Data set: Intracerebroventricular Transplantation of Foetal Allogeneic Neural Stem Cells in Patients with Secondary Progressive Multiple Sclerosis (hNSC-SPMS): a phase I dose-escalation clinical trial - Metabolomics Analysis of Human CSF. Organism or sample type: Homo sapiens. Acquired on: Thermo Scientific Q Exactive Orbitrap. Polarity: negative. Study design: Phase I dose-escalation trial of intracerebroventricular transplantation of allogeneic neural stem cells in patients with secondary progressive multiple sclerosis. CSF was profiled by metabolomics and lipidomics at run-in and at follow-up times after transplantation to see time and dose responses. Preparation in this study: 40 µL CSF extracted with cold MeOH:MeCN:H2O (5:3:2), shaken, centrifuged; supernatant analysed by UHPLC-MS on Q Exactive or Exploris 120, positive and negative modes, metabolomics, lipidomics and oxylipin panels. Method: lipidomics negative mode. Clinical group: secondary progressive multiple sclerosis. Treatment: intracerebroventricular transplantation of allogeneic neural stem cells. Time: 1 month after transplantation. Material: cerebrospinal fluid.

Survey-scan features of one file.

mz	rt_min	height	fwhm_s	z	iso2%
645.1309	3.12	3.0e4	13	-	-
449.0984	3.12	2.5e4	11	-	-
715.1262	3.12	2.2e4	5	-	-
205.0977	3.12	1.6e4	3	-	-
800.1248	3.13	4.9e4	5	1	-
835.1329	3.13	2.1e4	7	-	-
721.1275	3.13	8.3e4	3	1	77
327.0943	3.13	4.8e4	5	-	-
387.0613	3.13	3.9e4	8	1	-
463.0605	3.13	3.6e4	3	-	-
685.1490	3.13	3.1e4	3	-	-
686.1504	3.13	2.4e4	3	-	-
689.1122	3.13	2.2e4	3	-	-
235.1450	3.13	1.7e4	2	-	-
923.1333	3.13	1.6e4	5	-	-
205.1593	3.13	1.5e4	36	-	-
202.0981	3.13	1.4e4	46	-	-
625.1490	3.14	8.2e4	5	1	47
269.1511	3.14	5.6e4	45	-	-
670.1753	3.14	3.1e4	6	-	-
689.1456	3.14	2.7e4	4	-	-
834.1913	3.14	2.3e4	4	-	-
234.1249	3.14	2.0e4	17	-	-
204.1140	3.14	2.0e4	27	-	-
805.1961	3.15	1.1e5	3	1	24
688.1460	3.15	2.9e4	5	-	-
953.1239	3.15	2.7e4	10	1	102
657.0667	3.15	2.6e4	5	-	-
661.1253	3.15	2.4e4	3	-	-
250.1562	3.15	2.3e4	25	-	-
175.0869	3.15	1.7e4	2	-	-
284.1702	3.15	1.7e4	27	-	-
188.0824	3.15	1.6e4	28	-	-
580.0708	3.16	8.8e4	7	1	-
669.1747	3.16	4.0e4	9	-	-
915.6002	3.16	3.1e4	4	-	-
656.1593	3.16	2.1e4	7	-	-
210.1132	3.16	2.0e4	47	-	-
566.0181	3.16	1.6e4	4	-	-
152.0818	3.16	1.4e4	5	-	-
655.1602	3.16	2.4e4	7	-	-
727.1089	3.16	2.3e4	10	1	-
845.1830	3.16	1.6e4	3	-	-
797.1271	3.17	1.1e5	6	1	74
824.1468	3.17	1.0e5	6	1	76
337.3117	3.17	7.1e4	5	1	-
761.1501	3.17	5.3e4	5	1	62
425.3639	3.18	3.2e4	9	-	-
921.1336	3.18	2.5e4	6	1	-
524.1124	3.18	2.2e4	23	-	-
209.0929	3.18	1.7e4	43	-	-
176.0822	3.19	3.0e4	34	-	-
819.5953	3.19	1.6e4	3	-	-
790.1450	3.21	5.9e4	4	-	-
791.1435	3.21	4.8e4	4	1	-
789.1458	3.22	5.1e4	5	-	-
749.1359	3.22	4.5e4	7	-	-
669.1422	3.22	2.2e4	3	-	-
810.1329	3.22	2.2e4	7	-	-
196.0974	3.22	1.4e4	6	-	-
858.0947	3.23	3.6e4	8	-	-
876.1463	3.23	1.9e4	6	-	-
779.1169	3.23	9.4e4	8	1	87
655.0897	3.23	5.1e4	9	1	-
860.0912	3.23	2.8e4	11	1	-
879.2157	3.23	1.6e4	3	-	-
956.1547	3.24	5.9e4	6	1	90
894.2060	3.24	4.3e4	3	1	63
827.1746	3.24	3.3e4	7	1	57
867.1877	3.24	3.1e4	3	-	-
869.1859	3.24	2.3e4	2	-	-
208.1087	3.24	2.0e4	30	-	-
535.4071	3.24	1.6e4	7	-	-
877.2165	3.24	1.6e4	4	-	-
164.0708	3.24	1.4e4	42	-	-
171.0192	3.24	1.2e4	4	-	-
501.0881	3.24	1.1e4	4	-	-
226.1195	3.24	1.0e4	3	-	-
875.1453	3.25	2.5e4	8	-	-
224.1288	3.25	2.3e4	36	-	-
192.1138	3.25	2.3e4	33	-	-
325.3114	3.25	2.3e4	7	-	-
929.1330	3.25	2.2e4	6	-	-
241.1560	3.25	2.2e4	27	-	-
167.0898	3.25	2.1e4	35	-	-
219.1136	3.25	1.9e4	22	-	-
166.0978	3.25	1.7e4	36	-	-
878.2164	3.25	1.6e4	2	-	-
244.1555	3.25	1.6e4	42	-	-
150.0551	3.25	1.6e4	44	-	-
241.1193	3.25	1.4e4	6	-	-
267.1355	3.25	1.4e4	11	-	-
226.1083	3.25	1.2e4	26	-	-
931.1328	3.26	3.0e4	5	1	-
835.1342	3.26	1.5e4	2	-	-
194.1181	3.26	1.2e4	5	-	-
239.1402	3.26	2.5e4	42	-	-
930.1352	3.26	2.2e4	5	-	-
439.3795	3.26	1.7e4	8	-	-
125.0708	3.26	1.4e4	47	-	-
